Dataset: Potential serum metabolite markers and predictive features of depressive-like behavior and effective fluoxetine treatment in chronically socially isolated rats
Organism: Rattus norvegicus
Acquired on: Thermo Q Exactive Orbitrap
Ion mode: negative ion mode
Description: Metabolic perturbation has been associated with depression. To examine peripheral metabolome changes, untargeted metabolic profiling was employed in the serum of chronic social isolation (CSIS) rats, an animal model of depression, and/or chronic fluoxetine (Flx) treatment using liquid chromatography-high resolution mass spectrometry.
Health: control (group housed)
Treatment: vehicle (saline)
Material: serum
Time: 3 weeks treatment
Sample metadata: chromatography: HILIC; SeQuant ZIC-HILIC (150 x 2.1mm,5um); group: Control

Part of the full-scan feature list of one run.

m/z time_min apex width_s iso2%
243.135 10.00 7.1e4 26 -
541.333 10.00 4.0e4 29 -
293.114 10.05 3.9e5 13 -
248.054 10.05 3.3e5 10 -
102.057 10.05 1.3e5 13 -
198.024 10.05 8.3e4 39 -
206.104 10.05 7.4e4 16 -
101.021 10.05 5.5e4 19 -
191.057 10.05 5.0e4 19 -
144.047 10.05 4.7e4 108 -
802.562 10.05 4.2e4 29 -
83.014 10.10 4.5e5 16 -
107.036 10.10 2.2e5 13 -
99.046 10.10 2.0e5 13 -
97.030 10.10 1.8e5 16 -
163.026 10.10 1.5e5 29 -
89.047 10.10 1.4e5 32 -
122.026 10.10 1.3e5 26 -
306.999 10.10 1.2e5 19 -
223.027 10.10 1.2e5 13 -
272.098 10.10 9.6e4 19 -
293.176 10.10 6.8e4 36 -
457.236 10.10 4.5e4 22 -
129.057 10.16 4.6e5 115 -
99.010 10.16 3.6e5 22 -
267.072 10.16 3.4e5 13 -
73.030 10.16 3.0e5 16 -
115.041 10.16 2.8e5 26 -
300.076 10.16 2.5e5 13 -
131.073 10.16 1.9e5 293 -
72.993 10.16 1.9e5 32 -
129.021 10.16 1.7e5 39 -
131.047 10.16 1.6e5 26 -
225.083 10.16 1.5e5 22 -
60.017 10.16 1.4e5 16 -
225.024 10.16 1.4e5 13 -
308.996 10.16 1.1e5 19 -
225.097 10.16 1.0e5 16 -
179.030 10.16 1.0e5 13 -
221.031 10.16 9.0e4 36 -
255.072 10.16 7.9e4 16 -
112.989 10.16 7.2e4 19 -
160.898 10.16 7.2e4 36 -
159.031 10.16 7.2e4 45 -
82.030 10.16 7.0e4 19 -
329.109 10.16 6.3e4 22 -
319.984 10.16 6.1e4 22 -
141.020 10.16 5.6e4 62 -
311.110 10.16 5.3e4 19 -
132.031 10.16 5.3e4 22 -
124.009 10.16 4.4e4 26 -
98.026 10.16 3.9e4 19 -
239.077 10.21 2.9e5 16 -
293.049 10.21 1.9e5 22 -
285.083 10.21 1.4e5 19 -
120.014 10.21 1.2e5 29 -
310.096 10.21 1.0e5 19 -
342.957 10.21 9.1e4 29 -
120.902 10.21 7.7e4 36 -
115.005 10.21 6.6e4 29 -
253.056 10.21 6.4e4 20 -
130.931 10.21 5.9e4 42 -
133.052 10.21 5.4e4 45 -
139.005 10.21 5.3e4 13 -
126.937 10.26 4.7e5 68 -
117.021 10.26 3.9e5 26 -
315.093 10.26 3.8e5 29 -
128.934 10.26 3.5e5 52 -
147.031 10.26 2.7e5 32 -
102.958 10.26 2.1e5 16 -
259.986 10.26 1.9e5 13 -
144.031 10.26 7.1e4 36 -
564.331 10.26 6.3e4 16 -
186.935 10.26 6.1e4 39 -
156.068 10.26 5.9e4 16 -
103.005 10.26 5.0e4 16 -
145.015 10.26 4.1e4 13 -
148.045 10.26 3.7e4 26 -
89.003 10.32 9.7e4 55 -
96.010 10.32 7.0e4 30 -
94.926 10.32 6.6e4 13 -
162.895 10.32 5.0e4 42 -
390.870 10.32 4.3e4 20 -
92.975 10.32 4.2e4 23 -
172.958 10.32 3.8e4 17 -
150.999 10.32 3.6e4 82 -
162.983 10.32 3.0e4 26 -
157.932 10.32 2.9e4 23 -
566.346 10.32 2.6e4 10 -
69.009 10.32 2.0e4 23 -
174.057 10.32 1.4e4 23 -
164.837 10.37 4.4e5 16 -
86.000 10.37 2.5e5 23 -
155.875 10.37 2.1e5 16 -
116.908 10.37 1.9e5 42 -
190.929 10.37 1.7e5 33 -
118.905 10.37 1.7e5 42 -
187.862 10.37 1.7e5 13 -
189.859 10.37 1.2e5 13 -
140.987 10.37 1.2e5 20 -
158.848 10.37 9.6e4 13 -
66.010 10.37 9.3e4 30 -
157.873 10.37 9.0e4 16 -
146.940 10.37 7.7e4 49 -
197.808 10.37 7.3e4 13 -
195.811 10.37 6.4e4 13 -
166.834 10.37 4.7e4 13 -
233.936 10.37 4.6e4 20 -
221.903 10.37 3.2e4 13 -
203.937 10.37 3.2e4 23 -
197.023 10.37 3.0e4 17 -
251.077 10.37 2.4e4 26 -
187.098 10.37 2.1e4 26 -
188.934 10.37 1.8e4 20 -
194.039 10.37 1.7e4 23 -
134.866 10.43 3.5e5 26 -
89.022 10.43 3.3e5 23 -
98.950 10.43 3.1e5 13 -
187.942 10.43 2.8e5 26 -
232.931 10.43 1.6e5 36 -
128.961 10.43 1.5e5 20 -
84.952 10.43 1.2e5 20 -
130.052 10.43 9.0e4 17 -
229.937 10.43 8.7e4 33 -
83.025 10.43 8.7e4 30 -
347.075 10.43 8.3e4 10 -
170.834 10.43 6.8e4 17 -
221.013 10.43 6.5e4 23 -
248.922 10.43 4.5e4 13 -
174.042 10.43 4.0e4 17 -
168.837 10.43 3.6e4 17 -
180.974 10.43 2.8e4 20 -
84.991 10.43 2.7e4 23 -
146.984 10.43 2.5e4 20 -
275.958 10.43 2.5e4 17 -
148.992 10.43 2.3e4 17 -
121.945 10.43 1.1e4 17 -
132.068 10.48 3.5e5 13 -
235.926 10.48 1.6e5 13 -
100.947 10.48 1.3e5 17 -
192.989 10.48 7.8e4 13 -
172.831 10.48 2.9e4 13 -
271.067 10.48 2.6e4 20 -
249.942 10.48 2.5e4 20 -
189.932 10.48 2.3e4 20 -
312.130 10.48 2.0e4 23 -
210.932 10.48 1.8e4 17 -
175.943 10.48 1.8e4 17 -
77.016 10.48 1.5e4 23 -
218.964 10.48 1.4e4 20 -
89.042 10.48 1.1e4 13 -
99.927 10.54 5.0e5 13 -
289.973 10.54 4.9e5 13 -
171.948 10.54 2.6e5 13 -
188.950 10.54 2.1e5 13 -
101.935 10.54 2.0e5 13 -
173.963 10.54 1.7e5 13 -
220.008 10.54 1.3e5 13 -
117.930 10.54 1.1e5 13 -
278.124 10.54 9.5e4 23 -
244.968 10.54 8.7e4 13 -
146.967 10.54 8.6e4 13 -
201.958 10.54 8.6e4 13 -
89.047 10.54 8.2e4 36 -
229.953 10.54 7.4e4 20 -
128.930 10.54 7.2e4 20 -
241.974 10.54 7.1e4 13 -
233.930 10.54 6.8e4 23 -
114.935 10.54 5.2e4 13 -
208.935 10.54 4.9e4 20 -
135.026 10.54 4.4e4 13 -
246.978 10.54 4.3e4 13 -
90.031 10.54 3.4e4 46 -
245.947 10.54 3.2e4 13 -
142.945 10.54 2.9e4 17 -
183.005 10.54 2.4e4 26 -
267.018 10.54 1.7e4 20 -
109.042 10.54 1.5e4 26 -
111.021 10.59 1.4e5 13 -
157.013 10.59 1.2e5 30 -
303.083 10.59 6.7e4 13 -
154.949 10.59 1.6e4 20 -
115.016 10.59 1.4e4 23 -
125.037 10.65 4.1e5 13 -
129.963 10.65 6.7e4 13 -
192.929 10.65 5.4e4 33 -
138.021 10.65 3.5e4 26 -
146.924 10.65 2.4e4 23 -
194.925 10.65 2.0e4 53 -
245.114 10.70 1.4e5 10 -
217.120 10.70 5.8e4 16 -
218.992 10.70 5.8e4 26 -
309.023 10.70 2.8e4 23 -
374.026 10.76 5.1e5 10 -
118.932 10.76 2.5e5 17 -
543.947 10.76 2.5e5 10 -
128.921 10.76 1.1e5 10 -
170.971 10.76 5.6e4 13 -
534.790 10.76 4.3e4 13 -
358.851 10.76 2.5e4 13 -
224.078 10.76 2.3e4 40 -
94.973 10.76 2.1e4 40 -
114.991 10.76 1.7e4 33 -
77.016 10.76 1.6e4 20 -
636.725 10.81 4.5e5 13 -
384.839 10.81 3.4e5 13 -
804.648 10.81 3.3e5 13 -
884.613 10.81 3.2e5 13 -
758.671 10.81 3.0e5 13 -
759.670 10.81 2.9e5 13 -
340.908 10.81 1.8e5 13 -
280.908 10.81 1.6e5 20 -
364.870 10.81 1.5e5 13 -
424.870 10.81 1.3e5 13 -
508.831 10.81 1.2e5 13 -
277.086 10.81 1.1e5 10 -
254.016 10.81 1.1e5 10 -
448.831 10.81 1.0e5 17 -
532.792 10.81 1.0e5 13 -
196.948 10.81 9.1e4 20 -
616.754 10.81 9.0e4 13 -
256.947 10.81 8.8e4 13 -
592.793 10.81 8.3e4 13 -
120.929 10.81 7.9e4 17 -
142.976 10.81 7.4e4 13 -
370.814 10.81 6.9e4 13 -
286.853 10.81 6.6e4 13 -
700.716 10.81 6.5e4 13 -
132.963 10.81 5.8e4 13 -
538.737 10.81 5.8e4 13 -
676.755 10.81 5.6e4 13 -
145.951 10.81 4.8e4 20 -
454.776 10.81 4.1e4 13 -
618.753 10.81 3.6e4 16 -
84.970 10.81 3.4e4 13 -
366.867 10.81 3.3e4 16 -
784.676 10.81 3.3e4 13 -
510.830 10.81 3.2e4 13 -
89.007 10.81 1.8e4 46 -
450.829 10.87 3.3e4 16 -
282.906 10.87 1.9e4 20 -
697.311 10.98 2.3e5 10 -
132.068 10.98 1.4e5 13 -
263.097 10.98 1.0e5 13 -
273.145 10.98 2.0e4 13 -
183.006 10.98 1.8e4 26 -
269.088 11.03 3.9e5 13 -
157.013 11.03 1.8e5 13 -
155.875 11.03 8.9e4 16 -
224.050 11.03 1.7e4 13 -
186.089 11.09 3.8e5 13 -
243.968 11.09 2.8e5 20 -
132.869 11.09 1.4e5 16 -
134.866 11.09 9.6e4 13 -
66.010 11.09 9.4e4 29 -
98.950 11.09 7.8e4 23 -
99.927 11.09 7.1e4 26 -
100.947 11.09 3.1e4 23 -
245.053 11.09 3.0e4 20 -
251.077 11.09 2.5e4 26 -
102.950 11.09 1.8e4 29 -
221.013 11.14 9.1e4 13 -
89.047 11.14 9.1e4 82 -
196.073 11.14 7.3e4 13 -
289.973 11.14 6.3e4 10 -
173.963 11.14 4.3e4 23 -
145.063 11.14 3.5e4 19 -
201.958 11.14 2.2e4 13 -
82.030 11.14 1.8e4 23 -
125.006 11.20 4.0e5 13 -
86.000 11.20 2.4e5 29 -
207.969 11.20 2.4e5 16 -
159.078 11.20 1.4e5 13 -
304.071 11.20 9.7e4 16 -
89.003 11.20 8.0e4 19 -
93.010 11.20 4.3e4 29 -
229.953 11.20 3.7e4 13 -
162.983 11.20 3.4e4 23 -
155.953 11.20 3.1e4 23 -
189.932 11.20 1.6e4 26 -
133.015 11.25 2.7e5 16 -
117.021 11.25 2.7e5 19 -
160.062 11.25 2.0e5 13 -
147.031 11.25 1.7e5 16 -
187.943 11.25 1.5e5 16 -
232.932 11.25 8.6e4 13 -
242.984 11.25 7.1e4 13 -
96.010 11.25 6.6e4 26 -
82.954 11.25 6.0e4 13 -
133.052 11.25 5.8e4 19 -
159.067 11.25 5.1e4 13 -
138.032 11.25 4.5e4 56 -
229.937 11.25 3.7e4 16 -
120.902 11.25 3.7e4 19 -
138.021 11.25 3.3e4 26 -
203.937 11.25 3.0e4 16 -
233.930 11.25 2.6e4 16 -
93.009 11.25 2.5e4 19 -
187.098 11.25 2.5e4 20 -
100.005 11.25 2.2e4 66 -
69.009 11.25 1.9e4 23 -
156.068 11.25 1.3e4 26 -
126.937 11.30 4.6e5 16 -
265.047 11.30 4.1e5 10 -
129.057 11.30 3.5e5 105 -
105.020 11.30 3.0e5 16 -
274.974 11.30 2.3e5 10 -
230.997 11.30 1.7e5 16 -
144.031 11.30 1.5e5 10 -
293.176 11.30 1.4e5 13 -
215.033 11.30 1.4e5 10 -
131.047 11.30 1.3e5 13 -
145.052 11.30 1.1e5 22 -
191.057 11.30 1.1e5 10 -
83.025 11.30 9.5e4 26 -
171.948 11.30 8.0e4 19 -
315.093 11.30 7.0e4 19 -
126.021 11.30 6.2e4 13 -
130.931 11.30 5.5e4 23 -
140.987 11.30 5.2e4 16 -
163.062 11.30 4.8e4 16 -
175.026 11.30 4.7e4 13 -
242.052 11.30 4.6e4 19 -
259.980 11.30 3.7e4 19 -
111.021 11.30 3.6e4 16 -
142.052 11.30 3.3e4 19 -
112.017 11.30 2.3e4 16 -
110.026 11.30 2.2e4 69 -
269.088 11.36 1.9e5 10 -
89.038 11.36 4.8e4 16 -
127.016 11.36 3.7e4 69 -
104.045 11.36 2.9e4 69 -
148.045 11.36 1.6e4 26 -
254.026 11.41 3.2e5 16 -
100.935 11.46 1.8e5 42 -
589.399 11.52 5.0e5 23 -
80.544 11.52 4.7e5 23 -
663.893 11.52 4.7e5 23 -
292.987 11.52 4.6e5 33 -
629.900 11.52 4.6e5 23 -
225.000 11.52 4.3e5 29 -
102.958 11.52 4.0e5 36 -
84.991 11.52 3.4e5 29 -
496.949 11.52 3.1e5 33 -
632.924 11.52 2.4e5 29 -
564.937 11.52 2.4e5 26 -
712.893 11.52 2.0e5 20 -
780.879 11.52 1.9e5 20 -
79.239 11.52 1.8e5 23 -
800.370 11.52 1.7e5 23 -
62.241 11.52 1.6e5 26 -
766.376 11.52 1.6e5 20 -
96.236 11.52 1.5e5 23 -
76.767 11.52 1.2e5 10 -
72.988 11.52 1.2e5 20 -
113.234 11.52 1.2e5 23 -
374.907 11.52 1.1e5 33 -
739.893 11.52 9.5e4 20 -
65.547 11.52 7.9e4 20 -
95.653 11.52 7.4e4 20 -
80.543 11.52 7.3e4 20 -
112.992 11.57 5.0e5 33 -
262.976 11.57 3.1e5 23 -
894.841 11.57 3.1e5 16 -
88.099 11.57 2.5e5 23 -
698.389 11.57 2.0e5 13 -
595.906 11.57 2.0e5 20 -
113.000 11.57 1.8e5 16 -
644.905 11.57 1.8e5 20 -
678.899 11.57 1.6e5 26 -
664.395 11.57 1.6e5 16 -
732.382 11.57 1.6e5 16 -
768.898 11.57 1.4e5 23 -
895.345 11.57 1.3e5 20 -
84.322 11.57 1.3e5 20 -
154.997 11.57 1.2e5 33 -
68.995 11.57 1.2e5 29 -
248.978 11.57 1.1e5 23 -
578.869 11.57 9.1e4 26 -
510.881 11.57 8.9e4 26 -
630.402 11.57 8.1e4 20 -
164.224 11.57 7.7e4 20 -
89.034 11.57 5.9e4 98 -
80.656 11.57 5.4e4 16 -
73.101 11.57 4.6e4 16 -
452.936 11.63 5.1e5 16 -
360.974 11.63 3.6e5 33 -
799.868 11.63 3.6e5 20 -
806.876 11.63 2.9e5 23 -
113.019 11.63 2.8e5 26 -
316.928 11.63 2.6e5 23 -
112.974 11.63 1.9e5 20 -
862.854 11.63 1.0e5 20 -
130.231 11.63 8.4e4 26 -
848.867 11.63 6.1e4 26 -
127.003 11.68 3.0e5 33 -
112.978 11.68 1.4e5 23 -
700.913 11.68 1.2e5 26 -
746.886 11.68 1.2e5 26 -
104.955 11.68 1.1e5 39 -
